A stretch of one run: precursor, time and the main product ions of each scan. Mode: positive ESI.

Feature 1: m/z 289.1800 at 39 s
70.066   7%
74.060   6%
82.901   5%
83.049   5%
86.097   11%
100.076   9%
101.060   13%
127.944   5%
131.082   9%
144.066   6%
192.911   5%
237.909   7%
248.901   12%
266.911   8%
289.176   100%

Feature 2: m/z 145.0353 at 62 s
56.050   4%
84.960   100%
97.008   5%
98.060   29%
102.970   17%
118.065   2%
120.981   4%
121.966   11%
122.019   67%
126.955   5%

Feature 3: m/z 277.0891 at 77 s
69.068   4%
103.899   5%
197.891   14%
235.873   10%
253.881   31%
255.074   5%
277.090   100%

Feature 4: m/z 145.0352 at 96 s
84.960   100%
85.963   5%
97.008   4%
102.970   18%
120.981   3%
121.966   11%
122.019   51%

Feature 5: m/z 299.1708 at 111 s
77.962   5%
108.905   5%
122.072   7%
146.061   7%
156.138   10%
193.879   6%
276.704   6%
299.171   100%

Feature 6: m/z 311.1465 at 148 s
69.917   4%
82.053   4%
86.097   5%
87.868   6%
93.102   5%
133.065   12%
136.076   5%
139.134   5%
163.076   8%
190.116   6%
191.071   9%
211.076   8%
261.094   5%
265.158   5%
267.101   7%
275.130   6%
308.671   6%
311.147   100%

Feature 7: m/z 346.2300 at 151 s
108.045   4%
120.081   4%
137.059   5%
138.063   5%
143.117   4%
168.066   16%
180.102   100%
187.144   27%
211.076   4%
225.156   4%
329.207   4%

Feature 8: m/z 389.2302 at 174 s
70.066   8%
84.081   7%
86.096   10%
123.080   6%
192.039   12%
241.078   7%
356.175   7%
377.658   7%
389.233   100%

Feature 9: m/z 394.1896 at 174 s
55.074   2%
69.886   2%
70.065   3%
74.909   3%
76.913   2%
86.096   20%
92.010   2%
97.065   2%
127.883   3%
131.086   4%
200.139   21%
203.179   3%
213.164   57%
216.082   3%
231.174   100%
231.196   5%
232.178   11%
249.189   3%
271.950   2%
295.135   12%
313.146   34%
314.151   4%
331.154   3%
378.984   3%
394.186   4%

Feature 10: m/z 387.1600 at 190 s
86.097   2%
120.081   2%
124.076   2%
138.092   3%
145.102   2%
166.086   10%
180.102   100%
181.106   3%
208.097   11%
245.165   6%
262.075   4%
266.066   2%
290.112   2%
305.186   13%

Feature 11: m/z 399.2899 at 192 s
70.065   9%
81.070   13%
85.065   10%
93.070   11%
95.086   17%
105.070   17%
107.086   11%
113.096   13%
119.086   13%
121.101   12%
129.091   13%
145.101   11%
156.076   9%
157.102   15%
159.116   10%
169.101   9%
171.117   12%
173.133   13%
183.117   10%
197.132   14%
223.148   10%
225.164   12%
249.164   12%
251.179   14%
363.269   19%
378.466   10%
381.280   71%
399.286   100%

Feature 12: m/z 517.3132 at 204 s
95.086   3%
140.172   2%
251.183   3%
254.160   3%
305.363   3%
383.053   3%
409.275   10%
410.277   10%
427.285   19%
428.290   10%
445.297   6%
499.309   3%
517.318   100%

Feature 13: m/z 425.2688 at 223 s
67.055   8%
69.070   22%
81.070   33%
85.065   9%
93.070   10%
95.086   38%
105.070   28%
107.085   20%
109.101   22%
113.096   13%
119.086   23%
121.101   13%
145.101   20%
147.117   13%
157.102   12%
159.117   10%
169.102   10%
173.096   10%
183.118   9%
187.148   8%
197.132   8%
211.148   13%
265.159   9%
361.254   20%
379.263   74%
380.269   8%
407.256   11%
425.266   100%

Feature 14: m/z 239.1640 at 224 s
55.055   5%
67.055   12%
69.070   14%
71.086   14%
79.055   18%
81.070   15%
93.070   14%
95.086   21%
97.065   41%
99.081   15%
105.070   14%
109.101   18%
113.060   34%
119.086   20%
123.080   7%
125.060   28%
127.112   20%
133.101   15%
137.096   18%
155.107   12%
161.133   19%
175.149   14%
179.143   12%
193.159   100%
197.132   12%
203.143   11%
221.154   89%
239.162   76%

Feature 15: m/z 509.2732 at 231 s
126.091   2%
144.081   32%
168.102   15%
180.102   100%
181.106   5%
217.097   10%
293.186   6%
305.186   6%

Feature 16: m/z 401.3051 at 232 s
67.055   13%
81.070   39%
85.065   13%
93.070   44%
95.086   49%
105.070   16%
107.086   42%
119.086   37%
121.102   28%
129.092   36%
133.102   35%
135.117   13%
145.102   39%
147.118   34%
157.102   28%
159.117   35%
161.133   30%
171.117   12%
175.112   12%
183.117   13%
199.149   24%
269.192   12%
276.124   37%
365.213   21%
365.285   13%
383.222   33%
383.296   67%
401.309   100%

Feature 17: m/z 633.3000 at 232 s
107.049   7%
140.069   25%
183.890   7%
224.062   8%
254.070   10%
326.086   8%
383.128   100%
384.128   9%
401.140   37%
508.216   33%
524.022   8%
633.304   9%

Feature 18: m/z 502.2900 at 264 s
70.065   2%
81.070   1%
93.070   1%
107.085   2%
121.101   1%
131.086   2%
133.101   1%
159.117   1%
185.133   1%
349.868   1%
462.456   1%
502.296   100%

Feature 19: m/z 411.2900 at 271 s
81.070   29%
93.070   16%
95.086   35%
99.081   16%
105.070   18%
107.086   17%
109.101   33%
119.086   15%
121.101   18%
131.086   15%
133.101   15%
145.101   22%
147.117   16%
157.101   21%
159.117   27%
161.133   18%
169.101   35%
171.116   13%
185.133   15%
197.132   16%
199.148   17%
211.149   14%
251.180   15%
281.226   20%
337.253   13%
357.243   13%
393.272   22%
411.286   100%

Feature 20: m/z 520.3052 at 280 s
69.070   1%
81.070   1%
95.086   1%
121.101   3%
125.096   1%
133.101   3%
135.117   2%
147.117   1%
150.842   1%
159.117   2%
279.955   1%
409.866   2%
421.832   2%
499.084   2%
520.306   100%

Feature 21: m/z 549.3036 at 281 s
134.097   5%
149.096   3%
207.098   4%
257.165   4%
288.140   3%
424.221   30%
498.868   3%
549.310   100%

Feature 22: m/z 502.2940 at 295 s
83.086   4%
95.049   4%
95.086   14%
107.086   6%
109.101   8%
121.101   4%
133.101   4%
135.081   5%
147.117   4%
149.096   4%
183.117   4%
346.677   4%
502.292   100%

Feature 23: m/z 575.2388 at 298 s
55.055   3%
80.886   3%
83.086   7%
126.092   5%
147.044   5%
202.087   6%
251.074   3%
270.076   7%
312.086   4%
330.097   70%
331.100   5%
338.911   4%
349.413   3%
356.680   3%
412.209   3%
450.156   100%
451.160   7%
522.006   3%
575.237   12%

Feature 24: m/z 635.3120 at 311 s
140.069   2%
180.102   2%
206.049   2%
224.060   20%
242.071   7%
254.070   7%
331.136   22%
343.143   12%
349.144   100%
350.148   7%
361.144   3%
367.154   32%
385.144   6%
456.216   11%
510.228   14%
635.317   3%

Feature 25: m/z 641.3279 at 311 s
202.084   2%
212.066   36%
224.066   100%
225.070   5%
315.168   17%
316.172   2%
337.150   59%
338.152   4%
349.150   10%
641.331   2%

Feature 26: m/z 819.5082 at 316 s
429.230   28%
447.242   100%
448.246   11%
470.258   2%

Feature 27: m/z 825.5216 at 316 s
413.266   16%
435.248   100%
436.252   10%

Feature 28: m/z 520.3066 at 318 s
107.086   6%
109.102   7%
147.117   7%
188.074   4%
197.145   5%
210.888   5%
367.321   4%
465.354   4%
500.803   5%
502.355   7%
520.305   100%

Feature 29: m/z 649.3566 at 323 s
74.011   6%
140.068   34%
148.073   36%
153.016   7%
156.127   7%
190.084   13%
202.084   100%
231.738   6%
243.191   7%
313.151   13%
315.168   76%
327.168   36%
492.247   9%
617.334   14%

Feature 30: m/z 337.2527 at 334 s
81.070   6%
93.070   4%
95.086   9%
105.070   5%
107.085   11%
109.101   8%
119.086   7%
121.101   8%
133.101   6%
135.117   4%
145.102   7%
147.117   4%
157.102   7%
159.117   11%
161.132   2%
171.117   4%
173.133   7%
185.133   5%
199.148   4%
209.133   5%
213.164   11%
215.144   2%
223.149   5%
227.144   10%
227.179   20%
241.159   5%
319.243   18%
337.249   100%

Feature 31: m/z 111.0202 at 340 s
55.055   4%
56.965   4%
67.980   2%
68.058   2%
69.070   3%
72.937   3%
77.999   9%
79.018   2%
87.004   100%
88.004   48%
89.002   8%
96.009   11%
97.009   29%
98.007   2%
106.980   2%

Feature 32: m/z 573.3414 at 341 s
58.961   4%
146.058   7%
148.074   18%
202.084   100%
263.213   4%
315.167   57%
327.171   26%
356.370   4%
573.337   8%

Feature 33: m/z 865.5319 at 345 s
80.948   100%
437.264   16%
473.241   33%
474.245   3%

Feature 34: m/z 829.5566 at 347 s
435.248   10%
436.252   11%
437.264   100%
438.268   12%

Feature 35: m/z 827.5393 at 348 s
417.240   4%
435.248   100%
436.252   46%
437.260   20%

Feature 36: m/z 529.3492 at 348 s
53.903   3%
138.028   4%
140.068   49%
180.102   29%
218.196   4%
257.722   3%
265.989   4%
335.110   4%
361.236   6%
404.185   5%
427.893   4%
487.184   4%
511.337   18%
529.354   100%

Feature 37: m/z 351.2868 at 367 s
64.076   5%
81.070   9%
107.086   8%
129.070   7%
151.112   6%
152.893   5%
159.118   6%
212.904   7%
256.908   6%
271.110   6%
309.961   6%
351.287   100%

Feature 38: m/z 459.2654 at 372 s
69.070   6%
88.068   4%
93.070   6%
95.086   8%
109.101   9%
145.101   7%
147.117   6%
149.096   17%
287.026   5%
347.761   6%
389.417   5%
459.265   100%

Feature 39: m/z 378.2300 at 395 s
67.077   5%
71.032   5%
194.871   5%
243.090   10%
264.748   6%
268.128   5%
316.287   5%
319.194   37%
337.205   100%
338.211   7%
355.217   50%

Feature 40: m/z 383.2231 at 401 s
83.086   7%
95.086   9%
107.086   8%
108.846   7%
109.101   8%
121.101   14%
123.117   7%
135.117   9%
194.794   7%
277.217   8%
383.224   100%

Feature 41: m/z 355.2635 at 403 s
51.018   3%
81.070   16%
93.070   5%
95.086   6%
107.086   15%
109.102   7%
121.101   7%
133.101   5%
135.116   6%
145.101   9%
145.128   4%
147.117   7%
159.116   16%
161.132   8%
185.132   5%
199.149   5%
209.131   5%
213.163   9%
241.195   5%
245.155   5%
319.241   6%
337.253   8%
355.261   100%

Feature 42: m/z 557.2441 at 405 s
71.074   5%
90.977   41%
226.828   5%
246.115   5%
324.035   6%
421.268   100%
438.391   6%
489.257   32%

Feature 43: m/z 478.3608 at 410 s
80.948   2%
389.315   2%
437.302   84%
438.306   10%
478.362   100%

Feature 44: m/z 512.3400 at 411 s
56.082   3%
182.979   3%
512.346   100%

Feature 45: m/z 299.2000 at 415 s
69.058   5%
82.945   8%
83.086   7%
131.086   8%
145.101   29%
155.085   22%
159.117   12%
160.142   7%
173.132   7%
185.132   7%
197.133   25%
211.148   39%
253.195   100%
299.203   57%

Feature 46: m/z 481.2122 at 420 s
73.080   3%
90.977   5%
345.181   10%
345.238   100%
346.243   5%
465.850   3%

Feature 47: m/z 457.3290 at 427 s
76.890   6%
81.070   7%
95.086   12%
107.086   8%
109.101   14%
121.102   9%
123.117   14%
153.128   8%
165.091   11%
184.888   7%
447.249   8%
457.330   100%

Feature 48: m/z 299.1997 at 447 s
80.948   9%
82.945   6%
95.085   6%
131.085   6%
145.101   35%
207.958   5%
211.149   20%
253.195   32%
281.811   5%
299.203   100%

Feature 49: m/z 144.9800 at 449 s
62.929   18%
103.956   11%
121.966   100%
144.982   5%

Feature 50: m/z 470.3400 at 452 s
93.902   1%
125.059   1%
134.051   1%
158.103   1%
165.091   2%
188.044   1%
213.088   2%
303.204   1%
321.276   41%
322.279   4%
369.276   9%
370.278   6%
416.240   1%
470.336   100%

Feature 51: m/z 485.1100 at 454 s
58.993   3%
74.102   3%
78.046   3%
187.038   13%
285.927   5%
321.278   13%
407.972   4%
485.113   100%

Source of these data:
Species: Rattus norvegicus
Instrument: Q Exactive
Preparation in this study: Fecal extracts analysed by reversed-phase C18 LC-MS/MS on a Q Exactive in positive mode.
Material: feces
Setting: chronic disruption of rhythms
Treatment: prebiotic diet
Study: ONR Primary - Rat - fecal
